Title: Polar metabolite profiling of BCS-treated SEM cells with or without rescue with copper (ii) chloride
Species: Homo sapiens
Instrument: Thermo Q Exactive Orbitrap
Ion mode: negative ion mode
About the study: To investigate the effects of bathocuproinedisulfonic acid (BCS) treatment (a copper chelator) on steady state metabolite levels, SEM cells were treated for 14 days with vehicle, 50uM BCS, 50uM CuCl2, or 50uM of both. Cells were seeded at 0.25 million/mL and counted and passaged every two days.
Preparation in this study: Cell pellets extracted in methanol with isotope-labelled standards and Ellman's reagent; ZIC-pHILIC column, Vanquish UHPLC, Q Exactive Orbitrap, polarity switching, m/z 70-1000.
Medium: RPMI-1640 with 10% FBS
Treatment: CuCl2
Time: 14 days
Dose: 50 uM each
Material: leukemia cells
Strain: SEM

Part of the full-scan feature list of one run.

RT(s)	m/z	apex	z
724	170.994	2.7e5	-
724	261.073	2.4e5	1
724	390.982	2.2e5	1
724	312.008	1.1e5	-
725	492.932	2.7e5	-
725	216.909	5.4e5	-
725	118.942	5.1e5	-
725	194.928	5.1e5	-
725	186.005	3.2e5	-
725	353.073	2.9e5	1
725	373.042	1.8e5	-
725	252.915	1.5e5	-
725	247.057	1.3e5	-
725	98.956	1.3e5	-
725	142.015	1.2e5	-
725	174.938	1.2e5	-
725	182.994	1.2e5	-
726	261.025	5.2e5	-
728	602.904	1.7e5	1
728	372.971	1.2e6	1
728	351.038	2.4e5	1
728	137.036	1.2e5	-
730	251.962	1.1e6	-
730	371.975	3.3e5	-
730	442.017	3.3e5	1
730	293.997	3.0e5	-
730	219.015	2.7e5	-
730	267.015	2.4e5	-
730	177.004	2.3e5	-
730	191.090	1.5e5	-
730	450.949	1.4e5	1
730	562.986	1.2e5	1
731	504.930	1.9e6	1
731	402.995	3.2e5	1
731	602.909	1.3e5	-
731	252.960	1.8e5	-
731	493.946	1.4e5	2
733	294.994	1.2e6	1
733	297.883	1.3e5	-
733	191.027	2.6e5	-
733	244.046	2.5e5	1
733	252.463	2.2e5	-
733	526.912	2.2e5	1
733	197.009	2.1e5	-
733	212.989	1.6e5	-
733	190.950	1.3e5	-
733	153.019	1.2e5	-
734	129.019	1.2e6	-
736	123.999	8.4e5	-
736	85.029	3.6e5	-
736	290.968	3.1e5	-
737	207.015	1.8e6	1
737	163.025	1.0e6	-
737	388.966	2.4e5	1
739	310.989	4.7e5	-
739	189.041	2.1e5	-
739	221.030	1.6e5	-
739	145.014	1.3e5	-
739	309.993	1.2e5	-
739	363.037	1.0e5	-
740	322.050	1.3e5	-
740	133.087	1.0e5	-
742	365.036	2.4e5	1
742	231.000	1.7e5	-
742	360.971	1.6e5	-
742	187.025	1.2e5	-
743	321.047	9.0e5	-
744	338.989	9.2e5	1
744	197.977	7.4e5	-
744	197.912	3.4e5	-
744	604.071	3.3e5	1
744	151.994	3.1e5	-
744	259.046	2.8e5	1
744	504.945	1.5e5	-
744	156.001	1.3e5	-
744	297.025	1.2e5	1
744	199.025	1.1e5	-
745	277.057	2.0e5	-
745	458.903	1.6e6	-
745	175.025	1.4e6	1
745	213.982	4.4e5	-
745	157.014	3.1e5	-
745	205.035	2.8e5	-
745	197.973	2.6e5	-
745	286.919	2.4e5	-
745	233.155	2.0e5	-
745	297.912	1.8e5	-
745	235.046	1.3e5	-
745	107.999	1.3e5	-
747	122.991	5.1e5	-
747	110.991	4.7e5	-
747	198.060	4.6e5	-
747	136.994	2.7e5	-
747	135.986	1.9e5	-
747	260.475	1.7e5	-
747	168.984	1.4e5	-
747	503.960	1.2e5	-
747	78.959	1.2e5	-
747	154.047	1.0e5	-
747	199.098	1.0e5	-
